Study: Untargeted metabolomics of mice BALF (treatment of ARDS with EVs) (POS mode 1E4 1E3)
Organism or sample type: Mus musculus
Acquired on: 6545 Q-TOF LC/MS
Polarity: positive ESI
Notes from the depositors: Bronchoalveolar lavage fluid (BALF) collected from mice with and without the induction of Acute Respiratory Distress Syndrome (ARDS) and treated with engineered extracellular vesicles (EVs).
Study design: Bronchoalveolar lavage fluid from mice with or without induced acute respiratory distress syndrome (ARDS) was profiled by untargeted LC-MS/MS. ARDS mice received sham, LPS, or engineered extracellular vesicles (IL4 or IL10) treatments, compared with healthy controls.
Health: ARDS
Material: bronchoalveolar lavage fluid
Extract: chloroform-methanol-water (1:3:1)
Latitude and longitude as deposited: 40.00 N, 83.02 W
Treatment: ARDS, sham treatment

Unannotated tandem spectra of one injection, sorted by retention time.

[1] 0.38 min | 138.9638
138.9638  100
121.0080  76
115.9699  33
107.0277  30
102.9714  29
88.9516  17
120.9528  16
129.9554  15
106.9637  12
124.9752  12

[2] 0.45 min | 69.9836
69.9828  100

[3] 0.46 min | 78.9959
78.9961  100
60.9864  28
56.9627  7
73.0125  6
69.0560  2
75.0906  1
61.0163  1
56.9836  1

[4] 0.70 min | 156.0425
78.9833  100
146.9158  97
112.0527  63
96.9957  63
119.9340  47
156.0438  47
98.9717  37
89.9642  37
107.9557  37
58.9583  34

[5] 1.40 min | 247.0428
104.1066  100
186.9118  12
187.0572  12
56.8922  10
247.0412  10
187.2036  5
104.1427  2

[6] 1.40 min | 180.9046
180.9041  100
83.0201  7
116.9122  5
151.8405  2

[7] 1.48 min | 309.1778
166.0829  100
80.9478  16
99.0534  13
251.0167  12
98.9833  10
208.0599  8
96.9274  8
120.9645  6
244.8823  5
273.1046  5

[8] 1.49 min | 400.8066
400.8057  100
364.8282  58
164.9274  12
382.9622  9
288.8784  8
383.3772  7
366.8270  4
365.3375  3
365.2386  2
365.0735  2

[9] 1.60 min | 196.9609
98.9847  100
80.9483  58
196.9625  53
178.9126  7
179.0880  5

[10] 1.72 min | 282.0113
282.0081  100
164.9292  66
264.8010  8
162.0239  6
162.0473  6
264.1071  5
165.0110  3
177.1799  3
249.8804  2
113.8604  2

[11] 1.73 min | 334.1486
217.0691  100
180.9049  20
216.8725  10
80.9497  6
218.0681  5
140.0661  5
155.0446  4
240.8493  3
158.9226  3
218.8725  3

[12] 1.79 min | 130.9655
84.9603  100
130.9668  28
98.9803  7
84.0834  6
85.0271  6
69.0674  2

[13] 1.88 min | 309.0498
173.0122  100
128.9857  57
219.0184  29
135.0036  21
100.9917  12
145.0147  8
201.0089  7
164.9806  5
174.9896  4
210.9791  4

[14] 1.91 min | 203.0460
85.0285  100
139.0225  94
113.0193  60
85.0123  48
129.0400  46
157.0356  27
67.0018  14
145.0510  12
94.9963  10
100.0775  8

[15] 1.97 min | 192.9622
135.0025  100
192.9621  68
161.0020  15
80.9468  14
161.0148  10
174.9910  7
175.0214  6
128.9851  5
121.0057  3
147.0208  2

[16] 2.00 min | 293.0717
157.0340  100
203.0390  30
139.0246  28
175.0457  20
185.0282  19
128.9817  18
202.9755  14
90.9760  12
207.0276  9
129.0396  9

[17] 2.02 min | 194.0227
135.0435  100
194.0254  71
112.0147  7
80.9463  6
151.0878  5
149.8620  3

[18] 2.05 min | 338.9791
142.9471  100
248.9423  99
80.9465  29
164.9283  25
136.9312  24
230.9396  20
182.9035  20
158.9195  18
240.9208  15
226.9623  14

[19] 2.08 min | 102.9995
84.9598  100
102.9998  35
75.0006  4

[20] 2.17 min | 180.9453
116.9315  100
84.9612  78
142.9499  50
120.0404  30
110.9733  25
100.9494  24
134.9399  24
102.9444  24
165.8928  21
136.9306  17

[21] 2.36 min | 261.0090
83.0335  100
113.0087  84
127.0237  80
101.0067  72
153.0012  59
99.0291  54
86.9930  53
211.0042  48
206.9810  46
242.9556  38

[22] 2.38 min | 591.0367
230.9824  100
404.9948  90
423.0096  61
186.9904  41
185.0119  32
168.9804  29
98.9770  26
318.9960  21
386.9894  20
227.0216  17

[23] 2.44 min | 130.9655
84.9603  100
130.9655  46
58.9612  2
112.9778  2
72.9587  2

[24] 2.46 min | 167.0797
167.0779  100
120.9539  82
116.9913  29
104.9544  28
119.0085  21
70.9643  16
102.9418  15
148.9614  15
148.9477  14
136.9792  10

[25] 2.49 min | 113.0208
81.0572  100
96.0816  94
62.9810  78
57.0719  58
62.9486  56
76.9280  50
92.9918  44
83.0317  38
84.9597  23
74.9973  14

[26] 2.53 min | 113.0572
81.0591  100
76.9264  86
81.0901  4

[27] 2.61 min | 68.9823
68.9966  100
68.9799  52

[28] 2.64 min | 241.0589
181.0267  100
61.0399  73
142.9491  13
144.9540  10
160.9181  8
204.9042  8
55.0552  7
190.9675  6
53.0361  6
172.9346  6

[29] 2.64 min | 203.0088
203.0103  100
70.0635  24
103.9941  17
152.9760  15
150.9944  14
122.9707  14
102.9672  12
140.9334  11
106.9455  7
164.9279  6

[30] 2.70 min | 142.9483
92.9015  100
142.9488  88
124.9369  55
94.9829  51
77.0200  46
111.1422  9

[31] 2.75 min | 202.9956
156.9811  100
138.9696  67
110.9760  34
56.9639  27
152.9768  11
142.9904  7
99.0018  6
170.9854  4
136.9870  3

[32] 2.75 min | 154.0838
94.9982  100
136.9275  32
106.9537  19
136.0731  17
95.0334  4

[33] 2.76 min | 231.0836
213.0594  100
124.9909  63
142.0012  57
84.9596  52
56.9653  51
184.9796  46
186.0065  34
165.9116  26
130.8900  18
196.0245  14

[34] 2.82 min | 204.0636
111.9789  100
88.0832  92
156.9816  78
55.9333  77
83.9658  73
57.0414  58
56.9654  45
134.0779  40
197.8427  16

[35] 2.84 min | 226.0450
226.0453  100
127.9299  39
84.9571  35
149.0534  16
55.0178  15
146.0432  12
111.0409  8
172.9352  7

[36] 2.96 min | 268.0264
268.0263  100
250.8919  24
137.0432  18
222.0198  10
249.8478  9
231.9052  6
229.9995  3
249.7963  3
252.0425  3
154.1229  2

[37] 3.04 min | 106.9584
74.9316  100
77.0179  74
106.9568  73
89.0198  48
88.9520  33
97.9575  26
88.9905  25
70.9794  8
75.0037  7
105.0108  5

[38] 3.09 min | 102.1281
69.9838  100
84.9603  47
102.1285  39
56.0022  6
59.0296  6

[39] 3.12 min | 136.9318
136.9303  100
118.9200  15
108.9415  6
86.9617  5
90.9499  4
86.9795  1

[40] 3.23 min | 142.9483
74.9317  100
132.9689  45
106.9903  33
98.0569  30
83.0117  28
142.9494  21
82.9407  18
110.9762  18
100.9597  17
118.9196  13

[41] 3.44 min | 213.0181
84.9598  100
167.0120  34
150.9282  12
194.9078  11
139.0753  11
136.9329  11
162.9032  8
88.9546  7
58.0627  7
127.9645  4

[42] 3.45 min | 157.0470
120.9511  100
92.8984  93
138.9671  48
124.9292  39
106.9543  30
68.0000  28
74.9306  19
100.9541  13
86.0582  12
97.0295  6

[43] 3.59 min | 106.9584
74.9314  100
75.0017  56
88.9531  36
89.0176  31
59.0061  24
77.0183  22
60.9870  8
58.9715  8
78.9836  5
71.0658  4

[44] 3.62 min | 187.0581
136.9317  100
155.0021  37
118.9213  14
111.0110  13
154.9405  12
138.9829  10
170.1191  9
154.9705  8
100.9909  7
168.8810  7

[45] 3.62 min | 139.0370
74.9302  100
120.9520  48
84.9601  25
121.0062  22
81.9403  19
90.9042  15
88.9488  11
95.0341  11
74.9762  5
75.0021  3

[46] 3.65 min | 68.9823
56.9663  100

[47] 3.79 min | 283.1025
163.0374  100
223.0703  80
187.0929  38
172.0823  28
80.9469  22
210.8544  22
174.8750  21
215.0329  20
127.0723  16
169.0842  16

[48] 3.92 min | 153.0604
136.0391  100
102.9422  30
120.9543  26
116.9314  20
88.9535  20
104.9587  19
93.0131  16
108.9986  15
122.9697  15
107.0302  14

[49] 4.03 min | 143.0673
100.0373  100
118.9183  76
143.0704  75
70.9955  57
113.0329  54
78.9247  53
84.9593  50
124.9916  49
74.9313  40
65.9388  40

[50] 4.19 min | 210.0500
210.0504  100
118.9923  27
195.8963  24
174.8826  15
146.9577  12
192.0990  11

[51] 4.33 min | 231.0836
231.0835  100
85.0295  35
166.9582  33
125.9367  25
162.8953  25
60.0788  24
84.9597  16
198.9345  14
194.8737  12
152.9013  12

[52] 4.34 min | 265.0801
149.0314  100
144.9821  53
73.0420  53
187.9085  42
196.8546  41
184.8295  33
158.9993  30
196.8907  21
186.9166  18
226.9056  18

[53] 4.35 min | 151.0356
151.0358  100
132.8964  20
119.0091  15
133.0218  14
89.0585  12
84.9599  10
132.9617  7
58.9683  6
78.9861  3
122.9397  3

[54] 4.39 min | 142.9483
142.9482  100
83.0216  13
84.9575  11
111.0547  9
94.9796  8
106.9584  8
115.0125  6
124.9904  6
84.9657  5
107.0840  4

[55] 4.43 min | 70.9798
70.9802  100
56.9660  43
59.4949  37

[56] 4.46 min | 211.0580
84.9588  100
139.0075  60
193.1035  53
178.8790  29
132.9817  22
186.8219  17
164.9855  12
178.9550  10
192.9511  8
80.9526  6

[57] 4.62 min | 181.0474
84.9594  100
181.0482  13
134.9417  10
121.0118  8
148.9978  7
93.0114  6
74.9314  5
60.9849  4
150.9648  4
148.9641  4

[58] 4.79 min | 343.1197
209.0242  100
173.0489  80
307.1452  39
249.1010  19
96.9941  15
157.0811  12
326.0401  10
212.0455  8
305.1405  8
275.1195  6

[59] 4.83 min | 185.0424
185.0412  100
166.9956  11
152.9804  11
167.1071  5
128.9635  4
167.0469  3
166.9122  3
167.0726  2
137.9771  2
152.9176  1

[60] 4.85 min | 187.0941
136.9317  100
187.0957  33
84.9618  32
138.9783  26
100.1096  23
140.9955  20
168.9914  15
140.9544  13
124.9650  13
74.9321  11
